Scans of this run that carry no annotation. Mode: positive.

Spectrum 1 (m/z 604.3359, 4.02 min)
strong (>30%): 604.3361
weak (<5%): 133.0861 89.0609 601.3329 177.1143 102.0684 221.1417 602.3214 124.0813 166.0922 307.1988 351.2155

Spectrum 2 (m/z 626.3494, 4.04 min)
strong (>30%): 623.0320 626.3485
medium (5-30%): 624.0333 541.0067
weak (<5%): 478.9930 622.0270

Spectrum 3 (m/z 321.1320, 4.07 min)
strong (>30%): 321.1314

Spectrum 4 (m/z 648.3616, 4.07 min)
strong (>30%): 648.3618
medium (5-30%): 133.0872 177.1108
weak (<5%): 89.0615 124.0795 146.0946 645.3638 144.0757 102.0690 646.3458 80.0551 645.0150

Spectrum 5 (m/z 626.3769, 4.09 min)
strong (>30%): 623.0321
medium (5-30%): 624.0336 541.0092
weak (<5%): 622.0287

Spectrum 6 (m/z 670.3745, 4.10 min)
strong (>30%): 670.3737
weak (<5%): 133.0868 124.0827 667.3641 177.1153 89.0618 349.2029 157.1035

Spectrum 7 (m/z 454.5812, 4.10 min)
strong (>30%): 133.0865 452.9061 349.1777 89.0623 87.0463 233.0723 177.1135 452.2687 146.0932 144.0769 435.2719 393.2045
medium (5-30%): 452.2352 73.0323

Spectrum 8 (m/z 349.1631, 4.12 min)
strong (>30%): 349.1605
medium (5-30%): 149.0597 207.0980 347.1827 178.9994 147.1138 95.0886

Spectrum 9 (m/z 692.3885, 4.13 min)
strong (>30%): 692.3872
medium (5-30%): 133.0871 89.0622 177.1143 124.0819
weak (<5%): 69.0472 146.0951 622.0403 689.2714

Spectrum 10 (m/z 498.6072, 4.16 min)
strong (>30%): 498.6054
medium (5-30%): 496.6015 496.9359 233.0755
weak (<5%): 166.0903 144.0829 482.2631 481.9312 495.2604

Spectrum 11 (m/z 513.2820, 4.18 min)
strong (>30%): 513.2804
medium (5-30%): 511.2735 511.6077 233.0724 133.0841 89.0627 491.3154
weak (<5%): 301.1395

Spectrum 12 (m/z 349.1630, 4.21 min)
strong (>30%): 349.1622
weak (<5%): 347.1818 333.2020 347.2183 261.1087 107.0836 247.9373 262.1108 307.1865 347.1477 207.1007 175.1094

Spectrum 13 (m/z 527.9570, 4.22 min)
strong (>30%): 527.9561 133.0865 89.0611
medium (5-30%): 177.1133 525.9534 526.2833 144.0794 124.0825 233.0802 349.1803 393.2074 437.2474 166.0864 525.2883

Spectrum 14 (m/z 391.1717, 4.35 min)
strong (>30%): 391.1708
medium (5-30%): 389.1912 157.0862 373.2244
weak (<5%): 335.1870 217.1402 213.1121 111.0797 135.0806 149.0580

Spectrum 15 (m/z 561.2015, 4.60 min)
strong (>30%): 323.0807 295.0861 341.0909
medium (5-30%): 277.0756 313.0963 261.1104 179.0029 160.9915 197.0133 324.0841 215.0235 296.0891 342.0947 262.1149

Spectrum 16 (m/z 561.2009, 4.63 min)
strong (>30%): 323.0810 261.1106 295.0883 341.0927
medium (5-30%): 313.0970 277.0758 179.0031 197.0123 262.1139 160.9930 215.0248 559.3336 321.1706 323.1841

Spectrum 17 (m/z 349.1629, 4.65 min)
strong (>30%): 349.1631
medium (5-30%): 233.0794 347.1497 347.1883
weak (<5%): 149.0606 234.0777 127.0682 109.1037

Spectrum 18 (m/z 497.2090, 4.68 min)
strong (>30%): 259.0948 261.1105
medium (5-30%): 260.0985 437.1772 262.1131 377.1597

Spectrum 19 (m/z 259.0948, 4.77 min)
strong (>30%): 259.0943
medium (5-30%): 245.0715 163.0772 171.0348 131.0018

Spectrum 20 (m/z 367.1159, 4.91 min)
strong (>30%): 367.1158
medium (5-30%): 211.0641 229.0757 365.1966 247.0868 191.1058
weak (<5%): 132.0881

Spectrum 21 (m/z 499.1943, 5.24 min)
strong (>30%): 499.1946
medium (5-30%): 307.1173 261.1095
weak (<5%): 173.0788 497.2421 403.2318 164.9225

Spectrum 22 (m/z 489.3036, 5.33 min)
strong (>30%): 489.3031
medium (5-30%): 269.1357
weak (<5%): 487.2996 201.0447

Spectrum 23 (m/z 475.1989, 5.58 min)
strong (>30%): 415.1866 149.0604 163.0760 355.1669 161.0376 105.0347 149.0246 361.1284 257.1009
medium (5-30%): 416.1879 299.1035 223.0952 164.0776 473.3085

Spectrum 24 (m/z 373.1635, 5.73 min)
strong (>30%): 373.1624 268.2657
medium (5-30%): 269.2662
weak (<5%): 121.0279 179.0719 371.2739 135.0459 353.9551

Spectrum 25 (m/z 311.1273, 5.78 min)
strong (>30%): 142.9389
medium (5-30%): 311.1276 173.0790 133.1005 105.0715 155.1070 81.0709 125.0608 93.0696 151.1118 141.0931 155.0709 109.0998
weak (<5%): 95.0882

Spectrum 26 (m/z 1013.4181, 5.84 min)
strong (>30%): 1013.4180
medium (5-30%): 953.3967 954.4017 893.3753
weak (<5%): 894.3772 955.4061 833.3502 773.3423 311.1241 392.2335 391.2246 956.3991 713.3132 834.3445

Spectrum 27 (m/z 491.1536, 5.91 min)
strong (>30%): 334.0962 149.0604 105.0345 475.1066
medium (5-30%): 371.0807 160.9919 476.1100 335.0990 179.0025 267.0547 150.0638 197.0132 249.0443 389.0913

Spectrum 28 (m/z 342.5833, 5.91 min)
strong (>30%): 105.0345 149.0604
medium (5-30%): 265.0146 220.9904 239.0001 283.0270 212.9851 194.9742 150.0636 106.0378 204.9696 182.9746 176.9987 77.0398

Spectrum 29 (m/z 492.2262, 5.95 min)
strong (>30%): 334.0960 149.0603 105.0342 475.1061
medium (5-30%): 371.0786 476.1079 267.0562 335.0978 160.9920 179.0020 197.0116 285.0651 150.0645 106.0381

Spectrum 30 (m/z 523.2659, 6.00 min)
strong (>30%): 262.9941 149.0602 234.9998 184.0735 261.1117 180.9913
medium (5-30%): 409.1277 244.9844 105.0342 251.0708 216.9881 305.1021 150.0622 264.0003

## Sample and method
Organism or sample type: Homo sapiens
MS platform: maXis
Method: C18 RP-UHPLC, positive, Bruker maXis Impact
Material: rectal swab
Treatment: before probiotic supplement
Clinical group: pregnant
Title: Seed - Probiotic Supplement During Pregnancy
